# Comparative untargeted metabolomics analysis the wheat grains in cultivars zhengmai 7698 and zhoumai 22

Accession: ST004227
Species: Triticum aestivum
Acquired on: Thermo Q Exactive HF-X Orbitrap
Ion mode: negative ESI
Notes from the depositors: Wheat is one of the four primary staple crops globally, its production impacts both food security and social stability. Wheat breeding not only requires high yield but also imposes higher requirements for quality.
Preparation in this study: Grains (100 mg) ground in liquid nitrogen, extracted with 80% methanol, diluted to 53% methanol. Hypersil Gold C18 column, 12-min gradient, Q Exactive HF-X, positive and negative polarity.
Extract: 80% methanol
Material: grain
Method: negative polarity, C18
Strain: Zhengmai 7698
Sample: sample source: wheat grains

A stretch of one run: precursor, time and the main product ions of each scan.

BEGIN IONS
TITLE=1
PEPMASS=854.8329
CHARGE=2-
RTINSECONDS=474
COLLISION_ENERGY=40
142.7909 5
213.8747 100
300.9787 23
595.6845 6
622.6986 5
631.3644 6
753.4638 7
END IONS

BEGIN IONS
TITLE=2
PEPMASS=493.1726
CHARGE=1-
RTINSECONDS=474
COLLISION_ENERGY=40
93.9182 11
112.9861 14
115.1034 10
146.9619 30
174.9578 44
206.7822 10
211.0198 10
213.8168 18
213.8548 58
213.8944 39
213.9281 9
288.9377 20
300.9864 22
379.1801 100
447.1777 10
END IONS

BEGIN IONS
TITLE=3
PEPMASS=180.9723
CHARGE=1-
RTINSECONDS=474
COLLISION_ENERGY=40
112.9845 100
END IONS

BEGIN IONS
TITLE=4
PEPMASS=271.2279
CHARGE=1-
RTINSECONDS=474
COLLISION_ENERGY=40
225.2220 3
253.2173 2
269.2162 1
271.2279 100
END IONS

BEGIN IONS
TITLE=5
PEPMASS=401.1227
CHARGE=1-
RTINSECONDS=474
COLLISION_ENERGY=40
96.9590 35
265.1481 100
333.1357 18
355.1802 5
END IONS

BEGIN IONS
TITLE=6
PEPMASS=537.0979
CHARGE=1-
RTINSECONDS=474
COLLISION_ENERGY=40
96.9590 31
112.9844 8
217.2585 6
265.1480 100
333.1354 47
END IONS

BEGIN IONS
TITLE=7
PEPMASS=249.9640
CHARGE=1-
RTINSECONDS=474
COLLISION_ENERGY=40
109.1408 6
112.9845 100
113.9879 97
181.9773 7
234.1158 9
END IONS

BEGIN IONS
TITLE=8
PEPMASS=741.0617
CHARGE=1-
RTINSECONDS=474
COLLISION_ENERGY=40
78.9579 76
152.9948 73
255.2318 45
265.1512 16
277.2179 73
279.2328 84
281.2484 100
300.9383 10
300.9982 36
355.2610 9
367.3000 9
398.7039 11
560.8249 10
568.6954 11
710.3613 14
END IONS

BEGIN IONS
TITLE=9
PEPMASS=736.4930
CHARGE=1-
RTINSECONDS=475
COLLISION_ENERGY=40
78.9579 61
152.9951 58
277.2172 62
279.2328 100
300.9805 16
710.7094 6
736.4927 54
END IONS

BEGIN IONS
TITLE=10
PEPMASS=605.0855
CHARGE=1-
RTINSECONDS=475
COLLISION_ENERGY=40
96.9596 45
156.8891 18
159.1199 17
159.1351 17
265.1237 25
265.1477 100
278.3042 16
300.9659 27
301.0077 83
333.1404 67
END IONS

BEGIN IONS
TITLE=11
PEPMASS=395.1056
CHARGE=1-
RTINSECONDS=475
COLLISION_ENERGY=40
96.9590 74
102.9479 4
146.9377 6
190.9275 8
265.1481 100
395.1061 56
END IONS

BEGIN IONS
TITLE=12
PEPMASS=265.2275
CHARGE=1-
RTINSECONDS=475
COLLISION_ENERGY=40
96.9589 100
END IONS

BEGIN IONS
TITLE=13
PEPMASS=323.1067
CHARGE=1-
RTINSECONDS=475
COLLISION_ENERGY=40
96.9590 46
216.8655 4
216.8870 7
265.1481 100
300.9989 4
302.9928 6
323.1069 19
END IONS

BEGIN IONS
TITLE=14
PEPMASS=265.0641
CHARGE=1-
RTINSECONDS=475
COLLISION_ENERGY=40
96.9590 100
END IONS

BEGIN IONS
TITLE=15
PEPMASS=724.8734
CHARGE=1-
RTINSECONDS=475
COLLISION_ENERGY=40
74.0301 14
112.9853 21
293.9971 12
300.9981 100
333.7216 14
400.3675 13
710.0068 28
END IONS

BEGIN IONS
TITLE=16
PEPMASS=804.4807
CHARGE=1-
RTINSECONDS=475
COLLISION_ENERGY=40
72.9220 8
78.9584 20
178.8740 7
214.0346 100
214.0605 26
240.3037 7
255.2368 23
277.2194 10
279.2350 18
281.2477 62
296.3549 7
300.9697 12
301.0085 14
524.8138 9
END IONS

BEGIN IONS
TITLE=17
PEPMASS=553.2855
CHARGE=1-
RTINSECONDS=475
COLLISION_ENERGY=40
96.9590 58
265.1482 100
300.9734 4
553.2857 38
END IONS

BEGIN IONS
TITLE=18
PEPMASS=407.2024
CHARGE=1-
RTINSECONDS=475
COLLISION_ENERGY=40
89.0239 11
100.9407 8
112.9845 86
205.1825 8
213.0295 7
215.1157 44
215.1424 52
238.9979 10
271.2281 91
300.9800 25
301.0152 10
326.9901 12
339.2158 100
407.1971 16
END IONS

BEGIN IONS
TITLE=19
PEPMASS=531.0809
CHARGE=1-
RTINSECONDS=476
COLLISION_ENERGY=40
96.9589 54
146.9391 8
146.9619 26
159.0467 7
174.9561 45
190.9286 9
212.9047 10
265.1474 100
300.9948 42
313.2938 8
395.1060 93
419.1844 8
462.8014 9
END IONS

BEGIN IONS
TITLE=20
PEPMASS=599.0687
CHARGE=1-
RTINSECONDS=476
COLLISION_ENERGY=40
63.9213 18
83.1129 19
156.0348 22
253.2564 26
265.1503 46
300.9727 100
301.0157 52
395.1090 36
400.6856 21
463.0942 20
497.5705 25
END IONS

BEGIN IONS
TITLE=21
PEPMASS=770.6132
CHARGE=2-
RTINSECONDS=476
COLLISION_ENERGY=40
119.0337 10
175.6448 10
221.6600 16
221.6816 18
279.2329 100
280.2365 62
281.2467 36
282.2503 17
300.9695 21
301.0214 18
325.2431 10
504.9599 11
590.5536 17
770.6174 67
1263.6691 14
END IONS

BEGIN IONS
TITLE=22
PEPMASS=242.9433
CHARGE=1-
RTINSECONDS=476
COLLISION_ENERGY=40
118.9652 15
146.9603 72
160.9761 4
174.9554 100
END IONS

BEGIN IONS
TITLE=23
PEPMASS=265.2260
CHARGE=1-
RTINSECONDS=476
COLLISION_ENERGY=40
96.9590 100
213.8386 4
END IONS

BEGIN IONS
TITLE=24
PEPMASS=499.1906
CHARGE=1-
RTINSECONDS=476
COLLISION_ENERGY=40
112.9845 100
114.9887 13
130.9836 17
158.9778 43
171.1043 11
193.9670 8
214.0749 46
214.1010 82
226.9677 21
237.9966 8
266.8957 8
277.2207 17
284.8048 8
294.9572 9
295.2275 57
301.0046 28
363.2148 90
459.0011 11
END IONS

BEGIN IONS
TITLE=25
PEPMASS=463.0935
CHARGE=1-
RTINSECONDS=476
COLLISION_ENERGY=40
96.9590 52
102.9480 8
112.9848 5
143.1322 5
146.9389 10
146.9606 22
174.9554 26
190.9296 5
265.1483 98
300.9848 34
395.1054 100
END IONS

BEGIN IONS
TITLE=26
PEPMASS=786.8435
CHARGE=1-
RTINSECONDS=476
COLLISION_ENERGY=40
60.9862 20
67.0714 21
300.9677 61
301.0103 100
710.3872 52
END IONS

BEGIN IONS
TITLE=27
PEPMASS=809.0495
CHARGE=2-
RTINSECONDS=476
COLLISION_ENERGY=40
158.7891 7
210.1238 7
213.6081 29
213.6341 100
265.1462 13
266.8734 7
278.6107 7
279.2313 8
281.2488 13
300.9685 17
301.0107 19
389.4789 7
740.5293 21
END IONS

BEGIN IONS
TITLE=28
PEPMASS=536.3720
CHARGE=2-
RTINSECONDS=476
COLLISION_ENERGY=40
78.9584 13
112.9854 26
209.1813 12
214.4900 87
214.5166 45
237.3223 11
248.9637 12
265.1513 37
300.9754 28
301.0165 19
333.1403 18
335.2584 10
339.3283 100
363.5675 10
536.3719 76
542.8751 11
670.0989 11
764.9963 10
END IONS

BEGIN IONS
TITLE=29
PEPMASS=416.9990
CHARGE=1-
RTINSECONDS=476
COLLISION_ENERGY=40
56.9459 23
93.0062 29
102.9565 39
212.9342 41
290.9905 33
300.9886 61
326.1639 29
336.9939 32
386.1691 33
397.0033 32
417.0012 100
END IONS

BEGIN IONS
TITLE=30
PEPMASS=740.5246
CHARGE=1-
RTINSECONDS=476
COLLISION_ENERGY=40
69.0854 10
78.9586 54
124.8350 11
152.9950 54
184.8850 11
255.2366 38
264.9432 11
277.2167 83
279.2066 14
279.2324 56
281.2489 100
300.9908 84
710.3417 19
740.5270 54
END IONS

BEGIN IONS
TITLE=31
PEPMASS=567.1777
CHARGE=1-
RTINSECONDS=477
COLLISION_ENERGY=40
112.9843 100
130.9832 14
158.9783 57
226.9684 17
227.7937 9
240.0144 11
294.9572 14
295.2315 20
297.2399 9
300.9796 67
363.2127 43
END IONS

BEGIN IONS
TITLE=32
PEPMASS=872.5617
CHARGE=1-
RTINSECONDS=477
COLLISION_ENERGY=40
62.4160 22
68.1664 10
86.4661 11
155.7305 12
214.5033 48
214.5297 100
226.5582 12
300.9833 44
301.0221 12
303.8977 11
354.6427 10
END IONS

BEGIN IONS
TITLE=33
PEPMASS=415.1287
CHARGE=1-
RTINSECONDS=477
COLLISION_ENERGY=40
55.9820 2
140.9126 2
167.0888 3
169.0486 3
185.0779 30
210.1935 2
213.9792 5
214.0047 34
300.9760 7
374.9940 3
394.9992 3
399.1006 4
415.1293 100
END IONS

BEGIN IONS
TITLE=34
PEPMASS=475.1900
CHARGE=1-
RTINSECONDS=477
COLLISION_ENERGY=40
112.9846 100
158.0780 19
183.1746 19
210.9780 18
271.2323 73
300.9910 86
339.2157 83
454.9981 26
END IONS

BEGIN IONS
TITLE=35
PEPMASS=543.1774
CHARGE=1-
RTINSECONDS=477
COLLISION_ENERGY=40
112.9848 85
151.9176 15
159.0461 13
271.2296 29
300.9764 100
301.0178 28
339.2204 37
END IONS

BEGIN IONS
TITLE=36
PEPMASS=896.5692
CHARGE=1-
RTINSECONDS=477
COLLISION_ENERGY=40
76.0872 11
79.8998 10
158.9682 10
198.9788 11
300.9911 100
308.2147 12
344.0322 15
508.4257 12
710.3674 16
719.9830 11
END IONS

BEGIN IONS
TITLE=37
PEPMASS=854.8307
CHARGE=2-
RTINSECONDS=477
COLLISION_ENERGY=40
131.3476 21
154.3432 23
221.6570 46
221.6782 54
221.7016 26
233.8587 22
300.9872 100
301.0401 27
372.4735 22
END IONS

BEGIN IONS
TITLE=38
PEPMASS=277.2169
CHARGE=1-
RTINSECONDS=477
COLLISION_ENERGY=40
71.0548 2
140.9962 2
145.8907 1
188.9969 3
190.9943 2
192.9916 5
197.0048 2
215.0027 2
216.8675 4
216.8888 6
216.9086 3
216.9933 4
228.9913 4
233.1920 3
236.9998 3
256.9844 3
257.0089 3
277.2170 100
END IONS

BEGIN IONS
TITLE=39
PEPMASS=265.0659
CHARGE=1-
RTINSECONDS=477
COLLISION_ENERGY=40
96.9590 100
END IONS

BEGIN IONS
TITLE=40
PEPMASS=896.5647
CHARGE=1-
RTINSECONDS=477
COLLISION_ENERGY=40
223.0024 25
254.2542 27
300.9898 100
694.0703 26
END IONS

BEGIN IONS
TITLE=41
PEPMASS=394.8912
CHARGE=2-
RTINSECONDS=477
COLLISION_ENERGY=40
96.9590 56
102.9475 16
146.9379 17
180.9137 4
190.9279 20
213.8998 37
258.9198 4
265.1481 100
300.9797 8
END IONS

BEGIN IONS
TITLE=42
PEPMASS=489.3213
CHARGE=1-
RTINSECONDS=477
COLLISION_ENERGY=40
120.9620 23
148.9560 95
162.1621 9
215.8365 24
215.8622 75
216.9470 34
284.9359 40
300.9955 32
352.9235 14
394.4236 11
419.8873 10
445.3394 22
489.3254 100
END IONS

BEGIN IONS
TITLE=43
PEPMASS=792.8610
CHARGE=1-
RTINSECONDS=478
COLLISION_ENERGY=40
69.0799 25
74.0165 24
292.0404 31
300.9683 92
301.0121 100
611.6760 30
710.1518 49
END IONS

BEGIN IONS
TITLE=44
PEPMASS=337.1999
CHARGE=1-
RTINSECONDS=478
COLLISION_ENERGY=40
96.9598 5
97.0654 8
132.9796 8
215.8582 12
215.8852 12
225.2251 7
228.9909 4
251.2032 4
269.2125 100
276.9925 5
291.1962 5
296.9978 6
300.9901 8
316.9908 7
337.2009 52
END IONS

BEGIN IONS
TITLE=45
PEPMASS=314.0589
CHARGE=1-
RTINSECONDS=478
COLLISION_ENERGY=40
106.9287 2
108.0359 2
182.2108 2
286.0630 5
300.9673 4
301.0096 8
314.0584 100
END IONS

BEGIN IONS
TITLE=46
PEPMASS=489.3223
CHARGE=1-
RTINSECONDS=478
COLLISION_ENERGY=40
92.9784 8
120.9618 13
148.9562 83
158.9449 8
216.9459 16
284.9315 40
300.9983 66
352.9282 10
445.3368 21
489.3247 100
END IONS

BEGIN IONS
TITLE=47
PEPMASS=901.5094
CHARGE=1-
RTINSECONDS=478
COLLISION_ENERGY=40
94.0868 20
115.1534 21
143.8169 20
204.9875 23
300.9813 100
301.0414 21
364.2005 22
470.2875 24
685.8430 26
END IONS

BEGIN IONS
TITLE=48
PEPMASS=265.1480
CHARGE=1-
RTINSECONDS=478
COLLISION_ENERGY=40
96.9589 75
265.1479 100
END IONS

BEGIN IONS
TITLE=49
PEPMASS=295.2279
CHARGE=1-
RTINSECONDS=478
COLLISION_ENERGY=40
114.9886 1
130.9827 5
158.9776 7
171.1020 14
195.1385 7
216.2455 1
216.2716 2
226.9691 1
277.1841 2
277.2174 26
295.2279 100
END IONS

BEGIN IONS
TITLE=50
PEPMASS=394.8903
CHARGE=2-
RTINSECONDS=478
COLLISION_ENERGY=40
62.4746 7
96.9589 54
102.9476 20
105.1606 4
146.9374 36
174.9577 4
190.9279 41
258.9187 5
265.1478 100
300.9681 11
301.0121 12
354.9979 5
467.6327 4
595.3517 4
END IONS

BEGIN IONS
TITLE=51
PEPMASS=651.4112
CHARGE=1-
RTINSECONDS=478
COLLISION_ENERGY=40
112.9410 16
174.9566 35
243.0514 14
247.2594 15
278.2599 16
300.9958 100
514.3163 17
END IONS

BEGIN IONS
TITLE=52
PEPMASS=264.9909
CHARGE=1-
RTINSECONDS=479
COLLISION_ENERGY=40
96.9588 100
END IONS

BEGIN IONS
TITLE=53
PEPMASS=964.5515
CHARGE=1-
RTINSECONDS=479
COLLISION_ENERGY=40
74.0870 14
98.8805 14
108.0595 14
124.1476 18
138.1049 15
164.9887 15
300.9763 100
301.0178 33
363.8644 16
429.9854 17
523.4769 15
657.1842 19
710.1616 40
END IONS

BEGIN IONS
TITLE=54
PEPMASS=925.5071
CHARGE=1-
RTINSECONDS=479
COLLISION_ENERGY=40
301.0072 100
704.3300 22
710.1193 44
762.5043 20
END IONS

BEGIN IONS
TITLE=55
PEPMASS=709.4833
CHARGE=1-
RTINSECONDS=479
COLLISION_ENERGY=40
58.6988 13
62.5345 24
62.5379 28
66.6343 14
93.7308 13
97.6791 13
130.8020 19
279.2375 53
300.9802 100
690.3444 15
END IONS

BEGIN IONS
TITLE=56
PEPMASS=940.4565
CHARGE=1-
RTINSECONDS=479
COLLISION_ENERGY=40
80.9602 27
83.8690 24
100.9126 28
104.9256 28
220.0619 82
220.0866 91
250.0057 27
265.0198 30
300.9952 100
END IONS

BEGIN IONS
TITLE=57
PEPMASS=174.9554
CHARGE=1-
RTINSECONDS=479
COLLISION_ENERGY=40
118.9652 30
146.9604 100
174.9555 16
END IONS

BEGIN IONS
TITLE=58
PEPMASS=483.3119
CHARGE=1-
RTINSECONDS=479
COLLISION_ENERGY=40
81.0334 20
123.0441 100
138.9296 4
255.2346 5
278.9182 7
279.1658 6
300.9907 36
359.2664 5
452.7020 5
483.3132 92
END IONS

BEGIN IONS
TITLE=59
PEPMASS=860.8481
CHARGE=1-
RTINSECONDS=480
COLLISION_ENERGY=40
126.0293 36
165.0569 33
300.9822 100
604.9296 33
END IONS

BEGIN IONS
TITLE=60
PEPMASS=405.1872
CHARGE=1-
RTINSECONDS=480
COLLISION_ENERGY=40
112.9842 30
132.9799 10
214.2715 100
240.9913 8
251.2065 9
269.2128 58
270.7846 8
301.0056 18
317.1707 7
324.9903 8
337.2003 57
385.0019 8
END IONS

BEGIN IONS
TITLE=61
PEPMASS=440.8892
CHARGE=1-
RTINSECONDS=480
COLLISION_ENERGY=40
104.0711 7
146.9601 66
174.9556 88
214.0029 100
214.0278 17
300.9919 33
304.9141 76
379.1958 6
389.4033 7
395.8368 6
END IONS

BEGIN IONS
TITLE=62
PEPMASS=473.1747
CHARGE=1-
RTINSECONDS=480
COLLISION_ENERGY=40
61.0430 7
112.9844 33
128.0517 7
213.7649 100
213.7910 25
259.2543 6
269.2134 30
301.0016 29
337.2043 26
END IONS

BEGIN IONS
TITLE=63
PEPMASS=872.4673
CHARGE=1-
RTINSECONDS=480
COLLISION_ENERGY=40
126.9850 12
176.0143 13
219.9839 11
300.9933 100
366.9305 12
671.5325 12
710.0222 24
741.7424 14
END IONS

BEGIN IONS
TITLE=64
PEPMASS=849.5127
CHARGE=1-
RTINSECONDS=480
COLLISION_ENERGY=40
77.9266 16
301.0015 100
368.8783 17
423.7683 19
536.8456 16
710.1478 39
END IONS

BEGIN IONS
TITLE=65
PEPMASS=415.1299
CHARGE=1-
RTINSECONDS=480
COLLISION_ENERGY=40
64.9524 4
95.0285 4
103.9288 3
185.0776 27
202.9942 4
208.8256 4
278.9173 8
300.9694 14
301.0127 15
335.0018 4
374.9950 6
383.3121 4
415.1298 100
END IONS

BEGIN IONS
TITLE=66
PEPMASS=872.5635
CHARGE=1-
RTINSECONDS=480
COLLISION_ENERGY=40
66.0958 18
122.8805 20
300.9707 100
301.0144 85
710.1405 41
END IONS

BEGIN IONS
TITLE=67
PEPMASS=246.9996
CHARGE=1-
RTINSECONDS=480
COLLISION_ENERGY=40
83.0113 6
110.9746 60
113.9449 6
122.9594 8
130.9933 8
140.9964 18
150.9531 36
173.0208 6
178.9479 58
178.9605 13
178.9657 12
178.9918 43
180.9903 7
199.0010 22
206.9898 26
207.0087 8
226.9933 36
247.0009 100
END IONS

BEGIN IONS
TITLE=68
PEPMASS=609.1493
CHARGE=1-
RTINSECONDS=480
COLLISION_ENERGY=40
54.9483 47
133.9360 43
205.9482 50
300.9798 100
525.0889 61
END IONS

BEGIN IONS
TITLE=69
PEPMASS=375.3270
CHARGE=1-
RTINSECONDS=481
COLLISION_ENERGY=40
79.0547 1
81.0334 2
102.9557 5
112.9845 1
122.0375 1
214.2051 1
214.2311 2
238.9343 1
300.9772 1
331.3390 1
333.3167 6
375.3271 100
END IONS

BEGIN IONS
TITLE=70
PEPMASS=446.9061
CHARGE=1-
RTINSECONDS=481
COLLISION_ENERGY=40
146.9602 48
174.9553 100
242.9434 48
301.0081 4
310.9306 6
END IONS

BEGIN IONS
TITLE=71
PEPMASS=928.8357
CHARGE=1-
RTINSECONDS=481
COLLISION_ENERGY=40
107.0809 19
301.0061 100
364.9134 24
373.0825 23
538.5621 23
710.2951 40
END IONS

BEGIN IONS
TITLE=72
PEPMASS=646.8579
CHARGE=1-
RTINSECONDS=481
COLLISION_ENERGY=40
174.0597 24
300.9727 100
301.0160 54
525.0505 22
END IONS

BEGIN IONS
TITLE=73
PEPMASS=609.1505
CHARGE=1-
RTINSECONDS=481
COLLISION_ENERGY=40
54.0076 32
66.9382 31
108.9005 29
137.1421 29
196.9126 31
300.9842 100
507.0173 36
END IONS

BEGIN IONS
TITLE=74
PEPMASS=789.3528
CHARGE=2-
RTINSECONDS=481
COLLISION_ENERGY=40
217.6500 17
289.7652 16
300.9962 100
357.8379 19
405.7106 16
603.8226 18
710.8483 26
710.9711 21
1310.9370 18
1362.7061 19
END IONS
